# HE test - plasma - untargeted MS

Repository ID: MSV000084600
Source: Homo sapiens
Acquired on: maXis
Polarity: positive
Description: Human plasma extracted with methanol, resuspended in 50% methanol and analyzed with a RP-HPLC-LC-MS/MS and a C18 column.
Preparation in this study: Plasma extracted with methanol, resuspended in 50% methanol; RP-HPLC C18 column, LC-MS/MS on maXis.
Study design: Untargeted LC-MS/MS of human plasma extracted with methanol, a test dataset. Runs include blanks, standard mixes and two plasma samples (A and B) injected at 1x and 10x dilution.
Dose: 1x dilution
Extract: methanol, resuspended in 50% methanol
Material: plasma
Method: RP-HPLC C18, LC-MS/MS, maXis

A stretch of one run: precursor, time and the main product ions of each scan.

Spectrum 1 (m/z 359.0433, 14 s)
|m/z|intensità|
|---|---|
|269.0487|100|
|359.0431|63|
|199.9901|38|
|301.0383|34|
|204.0237|22|
|132.0028|21|
|255.0324|19|
|257.0493|16|
|315.0529|11|
|270.0519|9|
|243.0335|8|
|226.0072|8|
|126.9744|8|
|146.0182|8|
|180.9028|6|
|160.0349|6|
|112.8955|6|
|189.0621|6|
|175.0456|6|
|271.0645|5|
|287.0595|5|
|283.0268|5|
|138.0514|4|
|186.9121|4|
|178.0081|4|
|200.9944|4|
|114.8928|3|
|96.9206|3|

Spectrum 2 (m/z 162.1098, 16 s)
|m/z|intensità|
|---|---|
|102.0900|100|
|162.1099|94|
|103.0378|80|
|85.0275|62|
|104.0411|8|
|160.1309|5|
|119.0464|3|
|87.0324|3|

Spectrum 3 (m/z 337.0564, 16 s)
|m/z|intensità|
|---|---|
|337.0562|100|
|204.0209|72|
|279.0515|60|
|132.0011|49|
|146.0164|33|
|203.0733|30|
|178.0059|24|
|175.0424|21|
|233.0469|20|
|261.0402|14|
|138.0502|11|
|160.0319|10|
|217.0523|10|
|221.0467|9|
|189.0570|9|
|247.0610|7|
|235.0619|7|
|280.0562|6|
|182.0386|6|
|221.0833|5|
|293.0688|5|
|134.0167|5|
|205.0239|4|
|203.0376|4|
|147.0190|3|
|164.0252|3|
|133.0044|3|
|96.9209|3|

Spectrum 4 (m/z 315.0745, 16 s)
|m/z|intensità|
|---|---|
|315.0747|100|
|182.0394|22|
|257.0703|18|
|239.0602|4|
|154.0089|2|
|132.0635|2|
|258.0730|1|
|156.0243|1|
|256.0623|1|
|183.0433|1|
|211.0648|1|
|138.0503|1|
|160.0567|1|
|137.1024|1|
|124.0355|1|
|166.0689|1|
|253.0738|1|
|225.0824|1|
|271.0860|1|
|154.9659|1|
|164.9268|1|
|136.0338|1|

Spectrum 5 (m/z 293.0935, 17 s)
|m/z|intensità|
|---|---|
|132.0634|100|
|160.0579|48|
|114.0532|22|
|86.0591|12|
|102.0535|6|
|133.0667|6|
|88.0384|6|
|74.0594|5|
|161.0612|3|
|104.0693|3|

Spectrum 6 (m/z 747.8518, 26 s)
|m/z|intensità|
|---|---|
|528.8759|100|
|374.9859|37|
|501.8875|14|
|656.7849|12|
|529.8805|11|
|315.0793|10|
|533.8824|8|
|301.9305|6|
|129.0534|6|
|534.8881|6|
|400.9661|5|
|510.8678|5|
|203.0526|4|
|356.9771|4|

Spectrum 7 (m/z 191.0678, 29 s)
|m/z|intensità|
|---|---|
|146.0605|100|
|135.0440|18|
|132.0432|17|
|128.0489|14|
|120.0436|13|
|118.0637|12|
|174.0529|9|
|147.0612|7|
|78.9975|6|
|104.0484|6|
|91.0546|5|
|104.0084|5|

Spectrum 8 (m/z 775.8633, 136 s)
|m/z|intensità|
|---|---|
|652.7910|100|
|510.8663|85|
|528.8740|70|
|634.7808|68|
|656.7867|48|
|374.9836|48|
|729.8399|34|
|725.8442|34|
|92.0709|33|
|601.9296|33|
|400.9620|29|
|524.8807|28|
|451.8279|26|
|583.9169|21|
|413.8126|21|
|653.7937|21|
|707.8378|20|
|579.7392|19|
|743.8553|18|
|578.7561|17|
|455.8246|16|
|327.9113|16|
|711.8259|16|
|500.8784|15|
|542.8909|15|
|356.9739|14|
|638.7784|13|
|345.9192|13|

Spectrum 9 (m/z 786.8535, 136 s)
|m/z|intensità|
|---|---|
|652.7924|100|
|743.8582|21|
|769.8277|14|
|725.8474|14|
|510.8588|13|
|634.7834|9|
|528.8747|9|
|374.9821|9|
|653.7984|8|
|626.7773|8|
|656.7887|7|
|524.8796|6|
|744.8533|6|
|729.8290|6|
|451.8231|5|
|726.8630|4|
|579.7327|4|
|398.9814|4|
|542.8975|4|
|466.0500|3|
|736.8469|3|

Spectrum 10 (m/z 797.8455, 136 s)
|m/z|intensità|
|---|---|
|652.7927|100|
|528.8750|61|
|725.8455|32|
|584.8307|29|
|743.8545|28|
|602.8406|21|
|456.9237|20|
|730.8781|19|
|653.7954|19|
|664.3370|17|
|634.7827|15|
|794.8380|15|
|656.7883|15|
|503.8136|14|
|510.8623|14|
|155.9985|13|
|620.8549|13|
|675.8976|13|
|474.9335|12|
|601.9288|11|
|524.8786|11|
|615.9471|10|
|636.9204|9|
|744.8622|9|
|731.3864|9|
|540.8440|9|
|655.3383|9|
|485.7917|9|

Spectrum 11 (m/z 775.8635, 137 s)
|m/z|intensità|
|---|---|
|652.7922|100|
|528.8746|86|
|510.8657|81|
|634.7828|62|
|656.7877|54|
|374.9837|49|
|725.8433|43|
|92.0710|36|
|601.9287|36|
|451.8262|33|
|524.8789|29|
|400.9628|28|
|729.8394|28|
|743.8589|21|
|707.8314|20|
|579.7393|19|
|583.9183|18|
|638.7793|18|
|500.8797|17|
|455.8224|17|
|653.7988|17|
|511.8678|16|
|581.8270|15|
|413.8121|15|
|547.8843|15|
|648.3630|14|
|501.8903|13|
|529.8794|13|

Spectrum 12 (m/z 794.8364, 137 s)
|m/z|intensità|
|---|---|
|652.7919|100|
|528.8732|45|
|584.8362|34|
|725.8487|32|
|743.8583|29|
|602.8411|26|
|664.3473|26|
|730.8887|23|
|634.7853|23|
|653.7954|20|
|503.8113|19|
|675.9645|18|
|155.9969|17|
|524.8824|16|
|620.8518|15|
|619.8680|14|
|474.9322|14|
|656.7892|14|
|601.9223|13|
|467.7912|12|
|731.3838|12|
|618.8103|12|
|600.3856|12|
|657.8974|12|
|510.8611|11|
|529.8755|11|
|551.7155|10|
|454.8353|10|

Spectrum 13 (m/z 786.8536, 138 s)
|m/z|intensità|
|---|---|
|652.7916|100|
|743.8535|27|
|653.7985|24|
|634.7826|20|
|725.8500|19|
|656.7825|11|
|524.8835|10|
|528.8820|10|
|744.8520|10|
|510.8670|9|
|769.8325|9|
|374.9824|7|
|765.8409|6|
|707.8293|6|
|451.8306|6|
|626.7791|5|
|92.0693|5|
|400.9541|5|
|729.8413|5|
|654.7946|4|
|745.8628|4|
|711.8517|4|
|351.9456|4|
|726.8444|4|
|583.9149|4|
|327.9090|4|
|542.8873|4|
|269.9596|4|

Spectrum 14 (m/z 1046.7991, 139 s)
|m/z|intensità|
|---|---|
|652.7905|100|
|743.8547|55|
|653.7903|25|
|730.8769|24|
|528.8789|19|
|725.8436|15|
|794.8459|11|
|656.7819|10|
|731.3894|10|
|474.9282|10|
|602.8538|10|
|584.8307|9|
|795.3413|8|
|634.7833|6|
|600.3862|6|
|803.8690|5|
|714.8750|5|
|601.9194|5|
|657.9492|5|
|524.8935|5|
|400.9598|5|
|694.7964|5|

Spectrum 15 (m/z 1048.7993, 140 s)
|m/z|intensità|
|---|---|
|652.7932|100|
|743.8555|36|
|730.8853|25|
|794.8376|23|
|725.8455|19|
|744.8636|15|
|656.7941|11|
|653.7868|10|
|664.3478|10|
|528.8734|10|
|526.9778|7|
|795.3414|7|
|721.8636|7|
|634.7856|7|
|748.8448|7|
|722.3630|7|
|602.8455|6|
|511.8703|6|
|474.9262|6|
|729.8264|6|
|785.8553|6|
|789.8610|5|

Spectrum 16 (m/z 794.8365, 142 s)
|m/z|intensità|
|---|---|
|652.7916|100|
|528.8738|38|
|584.8347|34|
|743.8530|29|
|730.8821|26|
|725.8434|24|
|602.8433|21|
|656.7871|20|
|634.7825|19|
|456.9261|18|
|474.9340|15|
|600.3867|15|
|794.8384|12|
|620.8535|12|
|601.9302|11|
|510.8546|11|
|653.7943|11|
|731.3717|11|
|744.8560|10|
|675.9719|10|
|675.8953|9|
|524.8802|9|
|528.8032|9|
|542.8936|9|
|467.7872|8|
|615.9470|8|
|485.8018|8|
|657.8912|8|

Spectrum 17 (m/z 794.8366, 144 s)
|m/z|intensità|
|---|---|
|652.7914|100|
|528.8758|50|
|743.8533|33|
|584.8279|25|
|725.8456|24|
|730.8806|23|
|656.7910|23|
|602.8386|20|
|634.7808|19|
|456.9225|18|
|794.8400|16|
|675.9635|15|
|653.7959|14|
|551.7179|14|
|474.9335|13|
|600.3841|13|
|510.8676|13|
|605.7460|13|
|524.8766|12|
|731.3790|12|
|619.8719|12|
|601.8611|11|
|374.9842|11|
|467.7857|10|
|601.9256|10|
|664.3370|10|
|668.7505|10|
|529.8729|9|

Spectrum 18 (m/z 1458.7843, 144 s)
|m/z|intensità|
|---|---|
|651.9199|100|
|743.8553|94|
|560.8571|72|
|652.7947|71|
|653.9180|23|
|1440.7788|21|
|562.8587|16|
|652.9280|16|
|653.7969|14|
|744.8623|14|
|1442.7744|14|
|1441.7777|11|
|747.8558|10|
|561.8550|8|
|633.9066|8|
|803.8787|7|
|655.9102|6|
|1458.7797|6|
|654.9203|6|
|693.9297|6|
|711.9520|5|
|635.9219|4|
|1443.7870|4|
|785.8401|4|
|556.9014|4|
|725.8417|4|

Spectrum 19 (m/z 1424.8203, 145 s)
|m/z|intensità|
|---|---|
|617.9593|100|
|743.8560|69|
|652.7952|61|
|526.8967|46|
|1406.8124|26|
|1407.8176|15|
|618.9628|14|
|744.8547|12|
|653.7918|11|
|527.9012|7|
|621.9612|6|
|1424.8208|5|
|530.8865|5|
|803.8974|4|
|785.8624|4|
|490.0471|4|
|745.8719|4|
|677.9863|3|
|600.9402|3|
|659.9755|3|
|725.8458|3|
|657.4318|3|
|599.9597|3|
|641.9584|3|
|1408.8408|2|
|619.9556|2|
|747.8395|2|
|767.8633|2|

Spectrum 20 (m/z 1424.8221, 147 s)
|m/z|intensità|
|---|---|
|617.9595|100|
|743.8547|72|
|652.7948|60|
|526.8969|47|
|1406.8005|21|
|618.9606|20|
|653.7983|16|
|744.8632|12|
|372.0008|8|
|1407.8163|8|
|544.8995|8|
|530.8945|7|
|1408.7623|7|
|725.8441|6|
|621.9564|6|
|528.8787|6|
|619.9638|6|
|527.8935|6|
|654.7945|6|
|659.9633|5|

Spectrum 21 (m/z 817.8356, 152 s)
|m/z|intensità|
|---|---|
|652.7922|100|
|528.8726|41|
|743.8573|39|
|730.8807|33|
|725.8448|31|
|584.8326|29|
|794.8383|29|
|653.7919|19|
|474.9305|18|
|634.7789|18|
|731.3829|18|
|656.7767|15|
|524.8792|14|
|795.3334|14|
|602.8419|14|
|675.8973|13|
|600.3889|13|
|618.8187|12|
|456.9240|12|
|655.3267|11|
|558.8537|11|
|503.8176|10|
|664.3408|10|
|400.9637|10|
|529.8781|10|
|619.8696|10|
|605.7506|10|
|600.8922|10|

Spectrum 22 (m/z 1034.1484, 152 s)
|m/z|intensità|
|---|---|
|652.7932|100|
|743.8549|62|
|528.8748|25|
|653.8015|19|
|656.7883|18|
|725.8432|15|
|757.8473|12|
|601.9313|10|
|510.8707|9|
|634.7831|9|
|524.8826|8|
|747.8536|8|
|654.7925|8|
|775.8508|7|
|648.8655|7|
|744.8622|7|
|748.8517|7|
|745.8597|7|
|374.9854|6|
|766.8723|6|
|442.9119|5|
|455.8107|5|
|737.3444|5|
|711.8259|5|
|356.9756|5|

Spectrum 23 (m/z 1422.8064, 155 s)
|m/z|intensità|
|---|---|
|542.8914|100|
|633.9537|55|
|743.8616|47|
|652.7921|42|
|1331.7412|36|
|1422.8019|34|
|546.8848|25|
|1240.6779|24|
|634.9518|16|
|524.8811|15|
|543.8932|15|
|1198.6582|12|
|617.9612|12|
|504.8807|11|
|1332.7491|11|
|744.8562|10|
|725.8458|10|
|653.7986|8|
|528.8829|8|
|1241.6759|8|
|1404.8038|7|
|584.9051|7|
|526.8958|7|
|451.8220|7|
|1289.7200|6|
|1180.6591|6|
|637.9487|6|
|1333.7631|6|

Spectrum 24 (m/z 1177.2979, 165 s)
|m/z|intensità|
|---|---|
|652.7922|100|
|743.8569|73|
|656.7885|39|
|803.8700|37|
|528.8713|25|
|725.8379|15|
|653.8019|15|
|747.8531|14|
|1159.3113|14|
|634.7814|14|
|729.8427|13|
|374.9851|11|
|744.8661|9|
|601.9308|9|
|657.7900|9|
|510.8662|9|
|730.8289|9|
|579.7335|7|
|529.8773|7|
|745.8777|7|
|1159.8092|7|
|591.9438|6|
|524.8806|6|
|785.8888|6|
|614.7752|5|
|92.0702|5|
|490.0473|5|
|786.8566|5|

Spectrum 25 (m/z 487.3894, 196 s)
|m/z|intensità|
|---|---|
|487.3892|100|
|445.3419|27|
|446.3465|11|
|112.1107|6|
|358.2715|5|
|376.2841|4|
|142.0828|1|
|86.0587|1|
|359.2776|1|
|70.0643|1|
|360.2818|1|
|197.0449|1|
|237.1108|1|
|447.3533|1|
|189.0438|1|
|297.1347|1|
|211.0638|1|
|255.1148|1|
|266.1073|1|

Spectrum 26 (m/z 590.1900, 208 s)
|m/z|intensità|
|---|---|
|430.1053|100|
|352.1279|95|
|468.2243|72|
|315.1428|25|
|469.2224|22|
|271.0673|21|
|387.1635|21|
|518.1958|21|
|546.2014|18|
|353.1314|16|
|431.1082|15|
|326.1519|14|
|270.1247|14|
|316.1407|11|
|199.0490|11|
|547.2067|10|
|436.1915|10|
|210.0552|9|
|327.1540|9|
|139.0844|9|
|345.1543|9|
|283.1144|9|
|197.0770|8|
|440.2220|8|
|298.0845|8|
|245.0895|7|
|302.0213|7|
|137.0596|7|

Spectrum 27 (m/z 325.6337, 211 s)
|m/z|intensità|
|---|---|
|143.0814|100|
|160.0422|46|
|114.0363|18|
|115.0515|16|
|118.0658|12|
|323.1457|11|
|132.0436|9|
|255.1139|9|
|116.0693|9|
|146.0617|9|
|181.0838|8|
|144.0830|7|
|70.0665|6|
|109.0671|6|
|205.0849|6|
|97.0386|6|
|133.1001|6|
|97.0263|5|
|179.1022|5|
|211.0952|5|
|185.0749|5|
|70.0270|5|
|245.0827|5|
|189.0365|4|
|253.1429|4|
|169.0150|4|
|227.0629|4|

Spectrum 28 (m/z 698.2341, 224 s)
|m/z|intensità|
|---|---|
|143.0814|100|
|333.0909|70|
|160.0427|70|
|376.0964|44|
|538.1492|35|
|334.0939|16|
|259.0706|12|
|201.0655|11|
|274.1184|10|
|132.0447|9|
|539.1517|9|
|377.0989|8|
|161.0459|7|
|379.1170|7|
|350.1184|6|
|144.0848|6|
|361.1017|6|
|520.1405|5|
|162.0389|5|
|680.2213|5|
|173.0702|4|
|518.1737|4|
|378.0954|4|
|287.0834|4|
|217.0589|3|
|335.0882|3|
|540.1486|3|
|114.0375|3|

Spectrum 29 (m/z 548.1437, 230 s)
|m/z|intensità|
|---|---|
|173.0556|100|
|160.0434|74|
|99.0558|15|
|127.0514|12|
|325.1604|9|
|333.0623|9|
|174.0585|8|
|155.0485|8|
|181.0817|6|
|161.0433|6|
|255.1222|6|
|132.0453|6|
|195.0981|6|
|267.1166|5|
|307.1539|5|
|341.1584|5|
|114.0368|4|
|237.1155|4|
|209.0807|4|
|337.0135|4|
|128.0502|4|
|295.1523|4|
|223.0945|4|
|334.0641|4|
|297.1253|3|
|139.0712|3|

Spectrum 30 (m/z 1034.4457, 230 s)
|m/z|intensità|
|---|---|
|143.0812|100|
|333.0891|37|
|743.8524|22|
|652.7945|18|
|160.0432|15|
|376.0957|11|
|144.0849|8|
|259.0724|7|
|132.0418|6|
|334.0924|5|
|115.0505|4|
|201.0687|4|
|653.7900|4|
|114.0379|4|
|803.8692|4|
|287.0872|4|
|725.8094|4|
|477.9791|3|
|335.0886|3|
|744.8451|3|
|274.1201|3|
|255.1216|3|
|146.0643|3|
|518.1963|3|
|785.8809|3|
|162.0454|3|
|267.1167|3|
|656.7919|3|

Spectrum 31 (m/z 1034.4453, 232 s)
|m/z|intensità|
|---|---|
|143.0815|100|
|333.0899|26|
|160.0424|20|
|652.7932|17|
|743.8509|16|
|376.0967|8|
|201.0668|6|
|144.0840|6|
|132.0454|5|
|274.1194|5|
|725.8459|5|
|377.0990|4|
|334.0941|4|
|259.0756|4|
|653.7918|4|
|747.8527|4|
|803.8795|3|
|114.0364|3|
|744.8580|3|
|656.7932|3|
|173.0724|3|
|335.0893|3|
|115.0505|2|
|518.1720|2|

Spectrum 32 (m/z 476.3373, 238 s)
|m/z|intensità|
|---|---|
|476.3366|100|
|434.2909|65|
|435.2914|30|
|360.2538|15|
|112.1114|13|
|123.0415|7|
|436.2976|6|
|199.1496|6|
|287.2017|5|
|137.0558|5|
|197.0764|5|
|253.1419|5|
|211.0925|5|
|201.1615|5|
|245.1883|5|
|159.1156|4|
|261.1832|4|
|139.0069|4|
|251.1268|4|
|181.0838|4|
|376.2882|4|
|109.0640|4|
|113.0568|4|
|161.1309|4|
|195.0959|4|
|288.2074|4|
|267.1181|4|
|209.0768|4|

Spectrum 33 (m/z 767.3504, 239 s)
|m/z|intensità|
|---|---|
|519.1970|100|
|767.3506|53|
|520.2009|39|
|643.2685|16|
|521.2084|12|
|765.3290|10|
|403.1864|9|
|197.0775|9|
|522.2124|8|
|501.1895|7|
|223.0931|7|
|431.1949|7|
|644.2735|6|
|209.0779|6|
|335.1444|6|
|423.1638|5|
|131.0061|5|
|349.1586|5|
|629.0817|5|

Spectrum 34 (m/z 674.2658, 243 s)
|m/z|intensità|
|---|---|
|359.2041|100|
|480.2242|60|
|327.2312|47|
|498.2308|29|
|325.2166|19|
|360.2081|18|
|159.1164|15|
|481.2296|15|
|361.2028|10|
|309.2202|8|
|674.2664|8|
|500.2380|7|
|482.2183|6|
|161.1301|6|
|499.2379|6|
|209.0790|6|
|153.9985|5|
|328.2339|5|
|141.0186|5|
|326.2174|5|
|291.2121|4|
|277.1371|4|
|310.2333|4|
|307.2019|3|
|399.1912|3|
|341.1915|3|
|169.0870|3|
|278.0297|3|

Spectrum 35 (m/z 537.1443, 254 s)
|m/z|intensità|
|---|---|
|143.0815|100|
|182.0250|42|
|398.0782|35|
|165.0635|28|
|239.0444|21|
|160.0422|19|
|171.0604|7|
|144.0844|7|
|399.0800|7|
|132.0452|5|
|166.0661|3|
|255.1172|3|
|370.0828|3|
|114.0374|3|
|174.0548|3|
|115.0514|2|
|183.0266|2|
|180.0641|2|
|274.1173|2|
|196.0381|2|

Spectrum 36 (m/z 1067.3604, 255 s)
|m/z|intensità|
|---|---|
|408.1225|100|
|550.1964|49|
|143.0814|40|
|160.0425|36|
|409.1254|24|
|333.0901|23|
|376.0964|15|
|551.1987|13|
|249.0886|7|
|410.1225|7|
|391.1612|7|
|274.1188|5|
|334.0930|4|
|552.1970|3|
|518.1703|3|
|144.0843|3|
|161.0447|3|
|377.0994|3|
|165.0645|2|
|162.0373|2|

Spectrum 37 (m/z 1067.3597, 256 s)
|m/z|intensità|
|---|---|
|408.1223|100|
|550.1954|51|
|143.0816|45|
|160.0424|44|
|333.0913|26|
|409.1265|22|
|376.0967|14|
|551.1987|13|
|165.0627|10|
|398.0782|8|
|410.1229|8|
|391.1602|7|
|249.0882|6|
|334.0907|4|
|161.0441|4|
|518.1686|4|
|552.1912|3|
|377.0988|3|
|540.1496|3|
|144.0813|3|
|232.0656|3|
|274.1203|3|
|572.1771|2|
|162.0376|2|
|392.1624|2|

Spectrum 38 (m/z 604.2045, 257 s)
|m/z|intensità|
|---|---|
|526.2276|100|
|445.1681|34|
|373.1481|31|
|527.2311|29|
|604.2025|29|
|486.2635|24|
|328.1284|19|
|148.0030|14|
|494.2015|14|
|223.0700|13|
|504.2740|9|
|487.2700|8|
|326.1463|7|
|446.1758|7|
|374.1504|7|
|209.0792|7|
|197.0845|6|
|560.2157|6|
|495.2101|6|
|181.0849|5|
|255.1183|5|
|528.2260|5|
|356.1208|4|
|488.2662|4|
|165.0634|4|
|211.0923|4|
|137.0549|4|
|245.0892|3|

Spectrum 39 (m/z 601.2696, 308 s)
|m/z|intensità|
|---|---|
|299.1386|100|
|300.1436|28|
|285.1218|22|
|313.1544|15|
|582.2596|12|
|599.2890|10|
|267.1172|9|
|271.1439|8|
|476.2180|8|
|209.0787|8|
|478.2347|7|
|301.1503|7|
|477.2236|7|
|123.0412|7|
|283.1155|5|
|181.0833|5|
|303.1366|5|
|479.2385|5|
|137.0568|4|
|197.0778|4|
|223.0946|4|
|314.1536|4|
|583.2589|3|
|286.1250|3|
|257.1278|3|
|97.0637|3|
|297.1289|3|
|211.0969|3|

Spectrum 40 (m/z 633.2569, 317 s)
|m/z|intensità|
|---|---|
|299.1389|100|
|633.2568|39|
|255.1196|33|
|123.0419|25|
|197.0788|24|
|211.0934|22|
|195.0970|21|
|631.3276|19|
|427.1501|18|
|274.2740|16|
|181.0851|16|
|429.1684|14|
|97.0640|14|
|300.1401|13|
|333.1611|13|
|329.1577|12|
|169.0871|12|
|327.1363|11|
|183.0632|11|
|207.1002|10|
|197.1174|10|
|286.1357|9|
|109.0632|9|
|205.0986|9|
|381.1493|9|
|121.0638|9|
|271.1157|9|
|179.0689|9|

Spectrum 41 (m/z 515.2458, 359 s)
|m/z|intensità|
|---|---|
|184.0724|100|
|123.0428|23|
|197.0770|15|
|237.1062|15|
|137.0572|14|
|146.9808|11|
|181.0823|11|
|179.1058|11|
|139.0753|11|
|195.1035|10|
|267.1180|10|
|269.1368|9|
|104.1064|9|
|139.0057|8|
|255.1199|8|
|177.0870|8|
|123.0827|8|
|235.1286|8|
|251.0908|7|
|239.0896|7|
|211.0955|7|
|183.0621|7|
|311.2534|6|
|207.1022|6|
|169.0871|6|
|265.1397|6|
|251.1227|6|
|223.0939|6|

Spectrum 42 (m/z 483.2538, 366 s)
|m/z|intensità|
|---|---|
|184.0727|100|
|237.1096|12|
|209.0777|12|
|181.0833|10|
|123.0802|10|
|123.0403|9|
|177.0893|6|
|197.0795|6|
|483.2596|6|
|137.0565|6|
|185.0772|5|
|124.9996|5|
|121.0623|4|
|295.1517|4|
|325.1623|4|
|309.1279|4|
|139.0044|4|
|307.1521|4|
|221.1193|4|
|157.0160|4|
|191.0680|4|
|237.1434|3|
|225.0721|3|
|161.1294|3|
|251.0884|3|
|109.0995|3|
|235.1318|3|
|86.0959|3|

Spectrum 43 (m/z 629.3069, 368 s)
|m/z|intensità|
|---|---|
|313.1546|100|
|123.0419|24|
|237.1084|22|
|314.1601|22|
|197.0786|21|
|209.0779|21|
|285.1248|20|
|255.1163|20|
|181.0820|19|
|137.0573|17|
|193.0852|14|
|327.1405|13|
|251.1284|13|
|311.1439|13|
|211.0942|12|
|369.1862|12|
|341.1546|11|
|179.0679|11|
|195.1015|11|
|325.1627|11|
|317.1555|10|
|253.1035|10|
|627.2942|10|
|267.1167|10|
|329.1543|9|
|123.0791|9|
|295.1508|9|
|309.1300|8|

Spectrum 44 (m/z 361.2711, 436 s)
|m/z|intensità|
|---|---|
|361.2702|100|
|157.0175|13|
|123.0810|13|
|359.2574|11|
|137.0960|8|
|139.0056|7|
|123.0419|7|
|145.0999|7|
|161.0934|7|
|107.0853|6|
|149.0941|6|
|197.0810|6|
|121.1033|6|
|83.0489|6|
|141.0866|5|
|255.0857|5|
|109.0663|5|
|191.0719|5|
|95.0859|5|
|97.0641|5|
|217.0462|5|
|307.1524|5|
|115.0781|4|
|175.0305|4|
|189.0410|4|

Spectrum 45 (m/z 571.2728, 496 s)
|m/z|intensità|
|---|---|
|123.0416|100|
|181.0836|73|
|237.1094|55|
|255.1219|54|
|329.1575|50|
|267.1195|47|
|197.0778|43|
|209.0771|38|
|569.5284|36|
|311.1443|36|
|195.0991|36|
|223.0961|35|
|569.2908|35|
|251.1262|34|
|179.0672|33|
|183.0623|31|
|325.1599|30|
|211.0943|30|
|179.1059|29|
|177.0899|28|
|165.0524|28|
|295.1523|27|
|137.0590|27|
|123.0817|26|
|239.0877|22|
|369.1884|22|
|191.0666|22|
|235.1325|21|

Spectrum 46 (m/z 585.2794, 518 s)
|m/z|intensità|
|---|---|
|299.1390|100|
|300.1417|17|
|123.0417|11|
|237.1099|9|
|329.1543|9|
|209.0778|8|
|137.0584|7|
|295.1513|7|
|181.0842|6|
|311.1450|6|
|197.0783|6|
|223.0943|5|
|271.1461|5|
|195.0985|5|
|341.1587|5|
|255.1177|4|
|123.0806|4|
|283.1131|4|
|235.1296|4|
|323.1474|4|
|295.1166|4|
|267.1232|4|
|193.0859|3|
|585.2875|3|
|301.1424|3|
|279.1229|3|
|337.1599|3|
|251.1250|3|

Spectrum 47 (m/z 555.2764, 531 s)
|m/z|intensità|
|---|---|
|181.0833|100|
|123.0412|91|
|237.1094|76|
|209.0793|71|
|251.1250|50|
|137.0567|46|
|552.6352|42|
|197.0778|40|
|295.1516|39|
|179.0678|39|
|123.0788|37|
|195.0982|35|
|267.1213|34|
|551.6334|33|
|255.1208|32|
|311.1450|31|
|553.2785|30|
|193.0821|30|
|269.1378|28|
|253.1050|28|
|309.1642|27|
|309.1318|26|
|107.0842|25|
|283.1184|25|
|179.1048|25|
|221.1157|24|
|223.0929|24|
|177.0882|24|

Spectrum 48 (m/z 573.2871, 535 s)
|m/z|intensità|
|---|---|
|123.0415|100|
|329.1577|69|
|197.0777|61|
|181.0817|59|
|137.0566|37|
|211.0955|35|
|209.0780|35|
|311.1458|32|
|183.0626|32|
|251.1246|32|
|237.1101|31|
|195.0997|30|
|193.0827|28|
|123.0807|28|
|255.1208|27|
|313.1602|26|
|573.2926|25|
|269.1365|24|
|253.1044|24|
|267.1190|24|
|571.3026|23|
|571.2713|23|
|235.1317|21|
|281.1358|21|
|295.1502|21|
|571.4385|20|
|123.1143|20|
|179.0665|19|

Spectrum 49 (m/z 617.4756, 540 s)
|m/z|intensità|
|---|---|
|617.4744|100|
|123.0420|30|
|615.4602|25|
|329.1575|24|
|540.0068|22|
|337.2353|20|
|181.0844|17|
|209.0768|16|
|255.1201|16|
|197.0791|15|
|311.1470|14|
|195.0996|14|
|237.1112|13|
|313.1602|12|
|123.0796|11|
|558.0169|11|
|137.0575|10|
|295.1493|10|
|477.9920|9|
|183.0607|9|
|339.2514|9|
|327.1375|9|
|179.1049|9|
|295.1146|8|
|297.1300|8|
|615.3331|8|
|251.1244|8|
|165.0912|8|

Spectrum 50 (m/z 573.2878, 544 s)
|m/z|intensità|
|---|---|
|329.1577|100|
|123.0422|98|
|181.0840|73|
|197.0780|69|
|237.1096|62|
|255.1193|52|
|137.0562|52|
|209.0783|51|
|195.0982|47|
|313.1629|45|
|295.1515|37|
|571.4667|34|
|223.0928|30|
|389.3439|30|
|253.1033|29|
|183.0629|29|
|573.2897|27|
|123.0794|27|
|325.1625|26|
|311.1514|25|
|211.0933|25|
|253.1422|24|
|251.1246|24|
|138.0654|23|
|571.3096|23|
|137.0969|22|
|239.0914|22|
|271.1164|22|

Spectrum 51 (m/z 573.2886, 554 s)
|m/z|intensità|
|---|---|
|123.0419|100|
|571.4689|88|
|181.0840|63|
|329.1559|58|
|195.1005|51|
|137.0581|44|
|197.0773|41|
|237.1108|38|
|183.0609|38|
|123.0799|38|
|255.1185|37|
|209.0784|37|
|295.1524|37|
|311.1490|35|
|251.1253|33|
|253.1023|31|
|313.1623|28|
|267.1214|26|
|223.0945|25|
|571.2982|25|
|235.1306|25|
|573.2822|24|
|179.1054|23|
|165.0511|22|
|571.2694|21|
|121.0634|21|
|515.4359|20|
|137.0972|19|
